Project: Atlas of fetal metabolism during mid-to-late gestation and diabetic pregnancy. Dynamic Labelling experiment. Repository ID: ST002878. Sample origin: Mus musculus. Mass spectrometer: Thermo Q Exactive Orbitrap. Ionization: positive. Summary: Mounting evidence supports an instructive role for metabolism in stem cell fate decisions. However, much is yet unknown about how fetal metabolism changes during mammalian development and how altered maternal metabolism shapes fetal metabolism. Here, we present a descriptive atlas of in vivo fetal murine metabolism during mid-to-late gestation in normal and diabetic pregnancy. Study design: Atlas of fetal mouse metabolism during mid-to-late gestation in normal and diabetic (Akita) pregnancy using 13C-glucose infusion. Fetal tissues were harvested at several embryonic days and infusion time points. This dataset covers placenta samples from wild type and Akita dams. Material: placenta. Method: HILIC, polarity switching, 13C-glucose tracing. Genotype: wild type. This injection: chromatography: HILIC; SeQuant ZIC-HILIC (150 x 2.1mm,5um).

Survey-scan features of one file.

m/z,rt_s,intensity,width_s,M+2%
184.9195,480,9.0e3,27,-
124.0392,480,7.0e3,334,-
112.1189,480,6.1e3,30,-
405.0080,483,5.2e4,20,-
144.0652,483,5.1e4,23,-
160.9667,483,5.0e4,59,-
668.0242,483,4.3e4,14,-
168.0652,483,4.0e4,20,-
239.0310,483,3.4e4,17,-
652.0501,483,2.5e4,14,-
683.9985,483,2.3e4,14,-
250.0367,483,1.8e4,40,-
123.0440,483,1.6e4,20,-
194.0321,483,1.3e4,17,-
426.9896,483,1.3e4,14,-
422.0343,483,1.1e4,14,-
546.2006,483,1.0e4,46,-
625.1129,483,1.0e4,14,-
257.0414,483,9.7e3,17,-
306.0474,483,8.1e3,20,-
96.0446,483,7.1e3,14,-
127.0389,483,6.2e3,20,-
615.1526,487,7.6e4,17,-
584.1566,487,3.9e4,23,-
239.9194,487,3.3e4,17,-
126.0549,487,1.8e4,30,-
235.0916,487,1.8e4,24,-
637.1344,487,1.2e4,14,-
156.8851,487,1.2e4,17,-
163.0601,487,1.1e4,27,-
102.0552,490,8.4e4,27,-
360.1487,490,6.0e4,27,-
223.9454,490,5.3e4,20,-
217.9376,490,5.3e4,14,-
164.0736,490,5.0e4,17,-
749.1055,490,4.8e4,17,-
172.0714,490,4.0e4,17,-
365.1042,490,3.5e4,23,-
207.9717,490,3.2e4,20,-
325.1118,490,3.0e4,30,-
245.0414,490,2.5e4,20,-
112.1162,490,2.3e4,157,-
771.0869,490,2.3e4,14,-
140.9112,490,1.8e4,20,-
182.0573,490,1.8e4,14,-
263.9380,490,1.6e4,14,-
277.0941,490,1.5e4,33,-
221.0763,490,1.3e4,27,-
284.1709,490,1.3e4,14,-
212.0595,490,6.4e3,30,-
85.0288,490,6.4e3,17,-
211.1689,490,6.0e3,364,-
258.2785,490,5.7e3,101,-
111.0747,490,4.8e3,37,-
130.1589,493,5.7e4,27,-
298.0959,493,5.5e4,20,-
465.9909,493,4.5e4,16,-
364.9641,493,2.9e4,16,-
342.9821,493,2.9e4,20,-
798.6807,493,2.1e4,26,-
276.1657,493,1.8e4,14,-
181.9799,493,1.5e4,20,-
231.0260,493,1.2e4,13,-
264.0891,493,1.1e4,23,-
879.1493,493,1.0e4,36,-
175.0898,493,9.1e3,160,-
487.9725,493,8.6e3,13,-
189.1786,493,8.0e3,207,-
569.0537,497,7.8e4,13,-
327.0080,497,6.8e4,23,-
212.1049,497,5.7e4,59,-
353.1129,497,4.9e4,16,-
213.0938,497,4.5e4,129,-
732.2914,497,4.2e4,26,-
205.0347,497,4.1e4,20,-
732.3747,497,4.0e4,26,-
161.9923,497,3.6e4,20,-
468.0268,497,3.1e4,13,-
446.0449,497,3.0e4,13,-
424.0630,497,2.6e4,13,-
348.9901,497,2.6e4,20,-
321.0002,497,2.4e4,16,-
878.4492,497,1.9e4,30,-
568.1828,497,1.9e4,27,-
230.1860,497,1.8e4,16,-
732.0545,497,1.8e4,13,-
976.1667,497,1.8e4,30,-
710.0719,497,1.7e4,13,-
223.0738,497,1.3e4,16,-
262.1024,497,1.3e4,27,-
375.0950,497,1.2e4,16,-
676.1927,497,1.1e4,33,-
976.3863,497,1.1e4,30,-
490.0085,497,1.1e4,13,-
143.0232,497,9.5e3,20,-
203.9618,497,7.5e3,20,-
754.0344,497,7.1e3,13,-
158.0961,497,4.3e3,39,-
335.0725,500,6.8e4,20,-
212.1052,500,6.2e4,33,-
798.8626,500,5.6e4,26,-
798.9545,500,4.7e4,23,-
148.0713,500,4.5e4,16,-
798.7727,500,3.5e4,27,-
732.4579,500,3.4e4,33,-
878.7496,500,3.4e4,23,-
799.2286,500,3.1e4,30,-
591.0355,500,2.8e4,16,-
810.5043,500,2.6e4,27,-
878.6485,500,2.6e4,20,-
268.1021,500,2.5e4,20,-
878.8482,500,2.3e4,30,-
639.1220,500,2.3e4,23,-
422.2228,500,2.2e4,16,-
810.8697,500,2.1e4,30,-
245.0735,500,2.1e4,13,-
810.4134,500,1.9e4,33,-
799.3173,500,1.8e4,27,-
262.1385,500,1.6e4,16,-
471.9989,500,1.5e4,16,-
275.1702,500,1.4e4,13,-
212.0783,500,1.4e4,63,-
976.0547,500,1.3e4,23,-
676.2690,500,1.2e4,23,-
975.9427,500,1.2e4,16,-
220.0031,500,1.1e4,16,-
304.1603,500,1.1e4,26,-
613.0180,500,1.1e4,13,-
732.1240,500,9.9e3,20,-
167.9793,500,8.9e3,23,-
397.1468,500,7.3e3,13,-
133.0605,500,7.0e3,26,-
393.1180,500,6.9e3,16,-
420.1617,500,6.8e3,16,-
114.1278,500,6.3e3,186,-
231.0982,500,5.5e3,29,-
175.0822,503,6.3e4,16,-
799.0452,503,3.9e4,30,-
799.1357,503,3.8e4,30,-
810.5964,503,2.6e4,30,-
743.0461,503,2.4e4,20,-
732.2069,503,2.4e4,16,-
878.5480,503,2.3e4,26,-
810.7771,503,2.1e4,33,-
891.4549,503,1.7e4,26,-
321.9218,503,1.7e4,20,-
253.0077,503,1.5e4,23,-
743.1285,503,1.4e4,33,-
732.7905,503,1.2e4,27,-
891.5540,503,1.0e4,20,-
742.9623,503,1.0e4,40,-
799.4083,503,8.9e3,36,-
131.0531,503,5.7e3,50,-
137.0456,506,4.5e4,17,-
305.9480,506,3.7e4,29,-
124.9374,506,2.7e4,50,-
147.1125,506,2.3e4,20,-
349.0533,506,2.2e4,17,-
732.7097,506,1.9e4,23,-
810.9584,506,1.3e4,33,-
357.0544,506,1.2e4,13,-
732.8740,506,1.1e4,36,-
180.0870,506,8.4e3,30,-
891.7537,506,8.4e3,50,-
441.8802,506,7.7e3,13,-
174.8955,506,7.5e3,13,-
196.8776,506,6.4e3,33,-
748.2953,510,2.5e4,17,-
283.9662,510,2.5e4,23,-
298.1362,510,2.2e4,13,-
191.0658,510,1.9e4,20,-
403.9246,510,1.1e4,17,-
742.8792,510,1.1e4,36,-
372.1888,510,1.0e4,26,-
770.2781,510,9.1e3,23,-
234.1439,510,8.6e3,26,-
212.0732,510,6.7e3,51,-
162.0758,510,6.7e3,125,-
523.8828,510,6.2e3,13,-
423.8986,510,4.8e3,23,-
124.0756,510,4.2e3,47,-
338.0751,513,8.3e4,13,-
262.9061,513,7.7e4,27,-
158.9217,513,3.3e4,30,-
152.0703,513,3.0e4,23,-
382.8643,513,3.0e4,23,-
810.6870,513,2.9e4,30,-
278.8799,513,2.8e4,20,-
110.0602,513,2.3e4,23,-
380.8567,513,1.5e4,17,-
315.0787,513,1.4e4,17,-
398.8381,513,1.4e4,20,-
240.9244,513,1.3e4,20,-
176.9612,513,1.1e4,20,-
584.1352,513,1.0e4,13,-
425.9064,513,1.0e4,23,-
891.6535,513,9.1e3,23,-
219.1335,513,9.0e3,30,-
360.8825,513,7.6e3,13,-
139.0499,513,7.4e3,377,-
